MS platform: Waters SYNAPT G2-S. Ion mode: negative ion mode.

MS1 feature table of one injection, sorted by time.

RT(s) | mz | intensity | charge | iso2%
338 | 1037.478 | 4.5e2 | - | -
338 | 526.039 | 4.5e2 | - | -
338 | 367.014 | 4.3e2 | - | -
338 | 229.145 | 3.5e2 | - | -
338 | 527.050 | 3.4e2 | - | -
338 | 421.113 | 3.2e2 | - | -
338 | 799.093 | 2.6e2 | - | -
338 | 315.105 | 2.5e2 | - | -
338 | 691.122 | 2.4e2 | - | -
339 | 365.034 | 1.9e3 | - | -
339 | 267.066 | 1.8e3 | - | -
339 | 221.081 | 1.7e3 | - | -
339 | 175.025 | 1.5e3 | - | -
339 | 166.087 | 1.4e3 | - | -
339 | 343.119 | 1.3e3 | - | -
339 | 195.045 | 9.5e2 | - | -
339 | 351.018 | 8.7e2 | - | -
339 | 355.119 | 8.7e2 | - | -
339 | 209.061 | 7.7e2 | - | -
339 | 280.120 | 6.1e2 | - | -
339 | 777.118 | 5.5e2 | - | -
339 | 577.122 | 5.1e2 | - | -
339 | 433.114 | 3.7e2 | - | -
339 | 333.667 | 2.9e2 | - | -
340 | 285.041 | 1.3e3 | - | -
340 | 445.246 | 1.0e3 | - | -
340 | 224.047 | 1.0e3 | - | -
340 | 208.053 | 5.7e2 | - | -
340 | 690.015 | 4.4e2 | - | -
340 | 197.060 | 4.0e2 | - | -
340 | 315.101 | 3.8e2 | - | -
340 | 321.045 | 3.6e2 | - | -
340 | 376.144 | 3.3e2 | - | -
340 | 333.642 | 2.7e2 | - | -
340 | 261.005 | 2.6e2 | - | -
341 | 507.151 | 1.8e3 | 1 | -
341 | 471.093 | 1.1e3 | - | -
341 | 452.958 | 8.3e2 | - | -
341 | 415.188 | 7.6e2 | - | -
341 | 225.056 | 7.6e2 | - | -
341 | 223.109 | 4.1e2 | - | -
341 | 445.079 | 3.4e2 | - | -
341 | 325.093 | 2.8e2 | - | -
342 | 285.135 | 3.0e3 | - | -
342 | 479.104 | 1.4e3 | - | -
342 | 273.077 | 9.8e2 | - | -
342 | 241.145 | 9.1e2 | - | -
342 | 266.101 | 8.5e2 | - | -
342 | 395.171 | 7.9e2 | - | -
342 | 441.213 | 6.0e2 | - | -
342 | 253.144 | 4.7e2 | - | -
342 | 251.128 | 3.9e2 | - | -
342 | 366.041 | 2.6e2 | - | -
343 | 463.126 | 3.0e3 | - | -
343 | 381.102 | 2.4e3 | 1 | -
343 | 371.135 | 1.7e3 | - | -
343 | 385.151 | 9.8e2 | - | -
343 | 197.118 | 9.1e2 | - | -
343 | 554.110 | 6.2e2 | - | -
343 | 462.966 | 3.9e2 | - | -
343 | 607.131 | 3.1e2 | - | -
343 | 328.072 | 2.8e2 | - | -
344 | 421.209 | 4.3e3 | - | -
344 | 497.077 | 1.6e3 | 1 | 14
344 | 473.109 | 1.5e3 | - | -
344 | 401.182 | 7.3e2 | - | -
344 | 371.171 | 5.2e2 | - | -
344 | 180.913 | 2.7e2 | - | -
346 | 429.214 | 2.4e3 | 1 | -
346 | 439.166 | 1.6e3 | - | -
346 | 443.193 | 1.4e3 | - | -
346 | 459.227 | 1.2e3 | - | -
346 | 243.124 | 3.6e2 | - | -
346 | 135.045 | 2.8e2 | - | -
347 | 363.168 | 2.6e3 | - | -
347 | 257.083 | 1.6e3 | - | -
347 | 215.002 | 8.7e2 | - | -
347 | 301.148 | 8.3e2 | - | -
347 | 359.173 | 8.1e2 | - | -
347 | 287.188 | 7.6e2 | - | -
347 | 362.168 | 4.3e2 | - | -
347 | 357.005 | 3.7e2 | - | -
347 | 827.174 | 3.3e2 | - | -
347 | 239.035 | 2.6e2 | - | -
347 | 719.014 | 2.5e2 | - | -
348 | 268.038 | 3.1e3 | - | -
348 | 271.156 | 2.1e3 | - | -
348 | 423.166 | 7.2e2 | - | -
348 | 345.158 | 7.1e2 | - | -
348 | 555.118 | 6.7e2 | - | -
348 | 285.172 | 6.4e2 | - | -
348 | 266.140 | 4.8e2 | - | -
348 | 373.149 | 3.7e2 | - | -
349 | 391.198 | 4.4e3 | - | -
349 | 432.226 | 2.9e3 | 1 | -
349 | 429.176 | 1.1e3 | - | -
349 | 442.153 | 9.9e2 | 1 | -
349 | 367.176 | 9.8e2 | 1 | -
349 | 359.135 | 9.2e2 | - | -
349 | 677.807 | 8.4e2 | - | -
349 | 359.020 | 8.3e2 | - | -
349 | 361.187 | 5.6e2 | - | -
349 | 263.129 | 5.3e2 | - | -
349 | 208.097 | 4.4e2 | - | -
349 | 402.159 | 3.6e2 | - | -
349 | 376.142 | 3.2e2 | - | -
350 | 358.134 | 1.7e3 | - | -
350 | 179.108 | 1.4e3 | - | -
350 | 525.157 | 9.6e2 | 1 | -
350 | 654.302 | 7.3e2 | 1 | -
350 | 401.144 | 7.0e2 | - | -
350 | 425.181 | 6.7e2 | - | -
350 | 559.114 | 5.0e2 | - | -
350 | 621.112 | 4.9e2 | - | -
350 | 395.172 | 4.6e2 | - | -
350 | 218.979 | 3.2e2 | - | -
350 | 461.239 | 3.2e2 | - | -
350 | 255.067 | 3.1e2 | - | -
350 | 163.040 | 2.7e2 | - | -
351 | 211.043 | 3.0e3 | 1 | -
351 | 491.121 | 3.0e3 | - | -
351 | 441.181 | 1.5e3 | - | -
351 | 563.272 | 1.2e3 | - | -
351 | 287.151 | 1.1e3 | - | -
351 | 240.043 | 1.0e3 | - | -
351 | 157.123 | 1.0e3 | - | -
351 | 265.145 | 7.4e2 | - | -
351 | 321.063 | 6.0e2 | - | -
351 | 444.197 | 4.9e2 | - | -
351 | 389.212 | 4.7e2 | - | -
351 | 301.039 | 4.5e2 | - | -
351 | 515.076 | 4.3e2 | - | -
351 | 302.105 | 4.2e2 | - | -
351 | 343.046 | 3.9e2 | - | -
351 | 461.244 | 3.8e2 | - | -
351 | 399.203 | 2.5e2 | - | -
352 | 477.141 | 2.4e3 | - | -
352 | 525.271 | 1.8e3 | - | -
352 | 445.116 | 1.5e3 | - | -
352 | 801.333 | 1.4e3 | - | -
352 | 725.351 | 1.3e3 | 1 | -
352 | 287.107 | 9.3e2 | - | -
352 | 427.198 | 5.6e2 | - | -
352 | 162.023 | 5.6e2 | - | -
352 | 559.120 | 4.5e2 | - | -
352 | 245.013 | 3.2e2 | - | -
352 | 550.234 | 3.2e2 | - | -
352 | 637.142 | 2.9e2 | - | -
353 | 403.197 | 1.5e3 | - | -
353 | 339.037 | 1.4e3 | - | -
353 | 389.182 | 1.3e3 | - | -
353 | 431.230 | 1.2e3 | - | -
353 | 333.156 | 1.0e3 | - | -
353 | 227.129 | 8.0e2 | - | -
353 | 417.213 | 7.3e2 | - | -
353 | 325.130 | 7.2e2 | - | -
353 | 397.188 | 6.7e2 | - | -
353 | 477.103 | 5.9e2 | - | -
353 | 295.155 | 5.6e2 | - | -
353 | 341.124 | 4.8e2 | - | -
353 | 244.999 | 4.2e2 | - | -
353 | 383.045 | 3.9e2 | - | -
353 | 292.123 | 3.6e2 | - | -
353 | 417.118 | 3.4e2 | - | -
353 | 137.061 | 2.5e2 | - | -
354 | 284.151 | 2.8e3 | - | -
354 | 445.246 | 2.8e3 | 1 | -
354 | 341.103 | 2.1e3 | - | -
354 | 427.162 | 2.1e3 | - | -
354 | 445.208 | 2.0e3 | - | -
354 | 318.139 | 1.5e3 | - | -
354 | 797.158 | 1.4e3 | 1 | -
354 | 407.174 | 1.4e3 | - | -
354 | 268.156 | 1.1e3 | - | -
354 | 363.203 | 1.1e3 | - | -
354 | 232.995 | 7.3e2 | - | -
354 | 391.152 | 6.5e2 | - | -
354 | 363.182 | 4.9e2 | - | -
354 | 419.192 | 4.7e2 | - | -
354 | 399.166 | 3.6e2 | - | -
354 | 395.082 | 3.1e2 | - | -
354 | 257.049 | 2.7e2 | - | -
355 | 439.188 | 4.5e3 | - | -
355 | 320.151 | 3.9e3 | - | -
355 | 387.167 | 2.3e3 | - | -
355 | 373.187 | 1.5e3 | - | -
355 | 425.183 | 1.1e3 | - | -
355 | 281.103 | 7.6e2 | - | -
355 | 362.163 | 7.5e2 | - | -
355 | 225.113 | 6.1e2 | - | -
355 | 392.173 | 5.1e2 | - | -
355 | 486.181 | 5.0e2 | - | -
355 | 569.095 | 4.9e2 | - | -
355 | 297.138 | 4.6e2 | - | -
355 | 423.163 | 3.0e2 | - | -
355 | 379.035 | 3.0e2 | - | -
355 | 381.191 | 2.8e2 | - | -
356 | 113.024 | 4.5e3 | - | -
356 | 553.065 | 3.6e3 | - | -
356 | 303.218 | 2.8e3 | - | -
